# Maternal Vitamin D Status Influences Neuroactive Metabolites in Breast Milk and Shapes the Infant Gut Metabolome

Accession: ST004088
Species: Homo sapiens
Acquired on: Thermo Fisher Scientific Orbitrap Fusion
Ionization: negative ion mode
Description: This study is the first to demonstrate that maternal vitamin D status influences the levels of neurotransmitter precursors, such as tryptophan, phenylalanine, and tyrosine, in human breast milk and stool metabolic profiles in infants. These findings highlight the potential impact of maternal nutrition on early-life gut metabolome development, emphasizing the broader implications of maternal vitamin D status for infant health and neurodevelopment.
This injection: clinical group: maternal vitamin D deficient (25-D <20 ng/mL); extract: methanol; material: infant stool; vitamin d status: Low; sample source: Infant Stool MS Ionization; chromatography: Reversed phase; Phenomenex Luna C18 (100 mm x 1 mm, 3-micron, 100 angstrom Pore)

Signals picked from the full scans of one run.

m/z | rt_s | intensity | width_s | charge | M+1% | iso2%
336.661 | 1023 | 3.1e4 | 31 | - | - | -
493.317 | 1023 | 2.8e4 | 9 | 1 | 30 | -
464.302 | 1023 | 2.5e4 | 8 | - | - | -
333.967 | 1024 | 2.6e4 | 106 | - | - | -
411.184 | 1024 | 5.3e4 | 23 | 1 | 31 | -
145.051 | 1024 | 4.9e4 | 20 | - | - | -
362.982 | 1024 | 2.2e4 | 4 | - | - | -
362.956 | 1025 | 2.2e4 | 13 | - | - | -
202.071 | 1027 | 1.6e4 | 9 | - | - | -
267.160 | 1027 | 4.9e4 | 8 | - | - | -
117.019 | 1028 | 5.9e4 | 9 | - | - | -
144.067 | 1028 | 6.6e4 | 23 | - | - | -
336.159 | 1029 | 7.5e4 | 32 | 1 | 11 | -
416.302 | 1029 | 3.6e4 | 7 | 1 | 23 | -
441.241 | 1029 | 3.1e4 | 9 | - | - | -
368.190 | 1030 | 7.8e4 | 11 | 1 | 25 | 5
473.252 | 1030 | 4.2e4 | 8 | 1 | 25 | -
362.983 | 1030 | 2.3e4 | 8 | - | - | -
523.266 | 1030 | 2.5e4 | 10 | 1 | 40 | -
550.187 | 1031 | 3.6e4 | 8 | 1 | 30 | -
362.955 | 1031 | 2.1e4 | 5 | - | - | -
129.056 | 1032 | 8.1e4 | 52 | - | - | -
145.051 | 1034 | 4.3e4 | 4 | - | - | -
362.983 | 1035 | 2.3e4 | 10 | - | - | -
399.184 | 1035 | 1.7e4 | 24 | - | - | -
174.956 | 1036 | 6.6e4 | 26 | - | - | -
453.286 | 1038 | 1.1e5 | 8 | 1 | 27 | -
145.051 | 1041 | 4.7e4 | 7 | - | - | -
112.986 | 1043 | 8.4e4 | 13 | - | - | -
344.190 | 1043 | 3.8e4 | 12 | 1 | 19 | -
117.019 | 1044 | 5.6e4 | 11 | 1 | 7 | -
362.983 | 1044 | 2.4e4 | 8 | - | - | -
144.067 | 1044 | 6.9e4 | 18 | - | - | -
207.931 | 1044 | 6.3e4 | 148 | - | - | -
303.913 | 1045 | 1.6e4 | 58 | - | - | -
353.233 | 1045 | 1.9e4 | 11 | - | - | -
145.051 | 1045 | 4.2e4 | 3 | - | - | -
267.160 | 1045 | 2.5e4 | 9 | 1 | 21 | -
112.986 | 1046 | 7.8e4 | 2 | - | - | -
362.957 | 1046 | 2.2e4 | 13 | - | - | -
502.220 | 1047 | 5.0e4 | 12 | - | - | -
117.929 | 1047 | 4.0e4 | 13 | 1 | 12 | -
495.333 | 1047 | 3.0e4 | 10 | 1 | 38 | -
112.985 | 1047 | 8.2e4 | 3 | - | - | -
325.165 | 1047 | 1.6e4 | 18 | - | - | -
387.286 | 1048 | 3.1e4 | 8 | 1 | 27 | -
442.317 | 1049 | 2.0e4 | 8 | 1 | 35 | -
362.956 | 1049 | 2.0e4 | 6 | - | - | -
112.986 | 1051 | 8.1e4 | 4 | - | - | -
211.134 | 1052 | 1.5e4 | 10 | - | - | -
599.251 | 1052 | 2.0e4 | 9 | 1 | 44 | -
241.145 | 1052 | 2.3e4 | 19 | 1 | 18 | -
117.019 | 1053 | 5.0e4 | 2 | - | - | -
407.280 | 1054 | 6.4e4 | 8 | 1 | 28 | 7
621.325 | 1055 | 2.6e4 | 9 | 1 | 43 | -
117.019 | 1055 | 5.2e4 | 3 | - | - | -
589.314 | 1055 | 2.1e4 | 9 | 1 | 42 | 30
449.254 | 1056 | 4.9e4 | 8 | - | - | -
475.268 | 1056 | 2.6e4 | 7 | 1 | 31 | -
443.257 | 1056 | 2.0e4 | 8 | 1 | 30 | 39
145.051 | 1056 | 4.3e4 | 8 | - | - | -
343.118 | 1056 | 3.8e4 | 8 | - | - | -
403.249 | 1056 | 3.2e4 | 7 | 1 | 31 | -
362.955 | 1056 | 1.9e4 | 3 | - | - | -
368.190 | 1056 | 1.8e4 | 9 | 1 | 24 | -
366.174 | 1056 | 1.7e4 | 7 | - | - | -
481.317 | 1057 | 3.9e4 | 8 | 1 | 27 | -
499.201 | 1057 | 3.4e4 | 12 | 1 | 24 | -
117.019 | 1058 | 5.7e4 | 2 | - | - | -
117.019 | 1060 | 5.5e4 | 2 | - | - | -
362.956 | 1060 | 2.3e4 | 7 | - | - | -
144.992 | 1060 | 2.2e4 | 718 | - | - | -
387.114 | 1061 | 7.5e4 | 379 | - | - | -
117.929 | 1062 | 3.9e4 | 12 | - | - | -
174.956 | 1062 | 6.6e4 | 2 | - | - | -
117.019 | 1062 | 5.6e4 | 4 | - | - | -
221.082 | 1063 | 4.9e4 | 9 | 1 | 18 | -
625.359 | 1064 | 1.5e4 | 8 | 1 | 37 | -
144.067 | 1064 | 6.5e4 | 8 | - | - | -
145.051 | 1064 | 4.0e4 | 2 | 1 | 9 | -
420.232 | 1064 | 3.4e4 | 8 | 1 | 17 | -
473.239 | 1064 | 3.1e4 | 8 | 1 | 24 | -
329.233 | 1064 | 2.8e4 | 28 | - | - | -
362.955 | 1064 | 2.2e4 | 6 | - | - | -
227.129 | 1065 | 3.4e4 | 9 | - | - | -
581.240 | 1066 | 5.7e4 | 9 | 1 | 37 | -
445.190 | 1066 | 2.5e4 | 21 | 1 | 27 | -
362.983 | 1066 | 2.4e4 | 28 | - | - | -
295.111 | 1067 | 3.6e4 | 373 | - | - | -
328.162 | 1067 | 3.3e4 | 23 | - | - | -
437.350 | 1067 | 1.6e4 | 8 | 1 | 28 | -
362.955 | 1068 | 2.6e4 | 9 | - | - | -
427.179 | 1068 | 1.8e4 | 25 | - | - | -
318.968 | 1068 | 1.5e4 | 28 | - | - | -
468.333 | 1069 | 4.4e4 | 8 | 1 | 27 | -
353.233 | 1069 | 1.8e4 | 13 | - | - | -
112.986 | 1069 | 8.6e4 | 11 | - | - | -
174.956 | 1069 | 6.5e4 | 11 | - | - | -
145.051 | 1069 | 4.1e4 | 11 | - | - | -
257.049 | 1070 | 1.6e4 | 14 | - | - | -
